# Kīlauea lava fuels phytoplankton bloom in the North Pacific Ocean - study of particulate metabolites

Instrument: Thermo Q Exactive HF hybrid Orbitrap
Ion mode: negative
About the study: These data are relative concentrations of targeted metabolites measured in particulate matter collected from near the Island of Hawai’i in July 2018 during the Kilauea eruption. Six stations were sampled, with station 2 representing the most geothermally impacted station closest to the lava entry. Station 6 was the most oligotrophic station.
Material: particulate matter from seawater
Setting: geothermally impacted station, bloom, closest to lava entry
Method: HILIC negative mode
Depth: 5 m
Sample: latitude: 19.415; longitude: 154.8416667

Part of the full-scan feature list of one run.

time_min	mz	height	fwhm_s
4.17	134.9597	7.6e4	56
4.18	60.8695	3.6e5	8
4.20	212.8724	6.4e4	17
4.21	60.9794	1.1e5	6
4.21	160.8921	6.5e4	10
4.23	208.9343	1.1e5	50
4.24	79.9562	1.3e5	26
4.24	109.9410	7.1e4	17
4.26	95.9512	1.7e5	14
4.26	112.9705	1.5e5	11
4.27	338.9102	2.4e5	71
4.27	60.9672	2.1e5	7
4.29	61.0093	1.1e5	17
4.29	203.8342	7.5e4	15
4.30	117.9369	6.4e4	9
4.32	184.0069	8.4e4	45
4.34	199.1700	1.2e5	33
4.34	118.9258	6.0e4	6
4.35	60.9746	1.1e5	16
4.35	102.0549	8.8e4	73
4.35	60.9734	8.3e4	12
4.37	227.7532	1.3e5	29
4.37	256.0862	1.1e5	90
4.37	110.9569	7.9e4	9
4.38	156.9433	7.3e4	5
4.38	117.0184	7.2e4	6
4.38	82.9598	5.8e4	5
4.40	84.9500	2.2e5	11
4.40	72.9919	7.5e4	9
4.41	60.9566	2.0e5	29
4.43	214.0800	2.9e5	28
4.43	187.1083	9.5e4	16
4.43	112.9981	9.5e4	8
4.43	272.8836	7.5e4	19
4.44	60.9671	2.4e5	8
4.44	312.0954	1.4e5	13
4.44	330.9045	9.3e4	10
4.46	109.0397	1.2e5	6
4.46	98.0237	7.3e4	20
4.50	87.0076	2.0e5	29
4.50	61.0085	1.2e5	27
4.52	185.0121	1.5e5	17
4.54	340.9082	1.4e5	35
4.54	304.0636	1.0e5	11
4.55	139.0315	1.3e5	17
4.55	288.0719	8.6e4	29
4.57	302.0666	2.4e5	16
4.57	266.0899	1.7e5	18
4.57	329.0858	1.4e5	14
4.57	280.2650	1.1e5	124
4.57	366.0355	8.4e4	15
4.57	211.2819	7.0e4	19
4.57	148.1124	6.8e4	12
4.58	194.0757	3.1e5	46
4.58	328.9063	1.5e5	65
4.58	138.0188	1.1e5	60
4.58	135.0435	9.4e4	28
4.58	325.1847	7.7e4	22
4.58	226.1085	5.3e4	8
4.60	135.0496	2.1e5	31
4.60	60.9734	1.1e5	15
4.60	477.1782	1.1e5	14
4.60	123.0554	4.9e4	7
4.61	109.0397	1.1e5	5
4.61	61.0096	9.9e4	18
4.63	106.9798	9.7e4	17
4.64	61.0269	1.9e5	44
4.64	227.7506	1.3e5	26
4.67	239.1402	2.9e5	313
4.67	238.1087	9.6e4	54
4.67	129.0911	7.5e4	29
4.67	355.0985	6.9e4	12
4.69	296.7983	5.5e4	13
4.70	61.0018	2.4e5	14
4.70	60.9739	1.2e5	12
4.70	272.8838	1.1e5	33
4.70	249.0986	1.1e5	13
4.70	124.9904	7.5e4	16
4.72	107.0352	3.3e5	4
4.72	152.0379	2.6e5	14
4.72	61.0359	1.6e5	26
4.72	250.1451	8.5e4	17
4.72	152.0346	7.9e4	47
4.72	98.0236	5.9e4	6
4.73	63.9996	7.2e4	14
4.77	60.9672	1.7e5	14
4.77	74.9896	1.0e5	14
4.83	140.0095	1.3e5	26
4.87	115.0390	1.5e5	29
4.87	162.8928	9.9e4	42
4.87	217.1193	9.6e4	12
4.89	249.0985	7.6e4	8
4.90	377.1429	1.4e5	53
4.90	134.9597	8.9e4	28
4.92	63.9996	8.5e4	10
4.92	118.9258	6.6e4	20
4.93	60.9475	2.0e5	25
4.93	61.0359	1.8e5	13
4.93	60.9666	1.5e5	14
4.93	274.0941	7.1e4	24
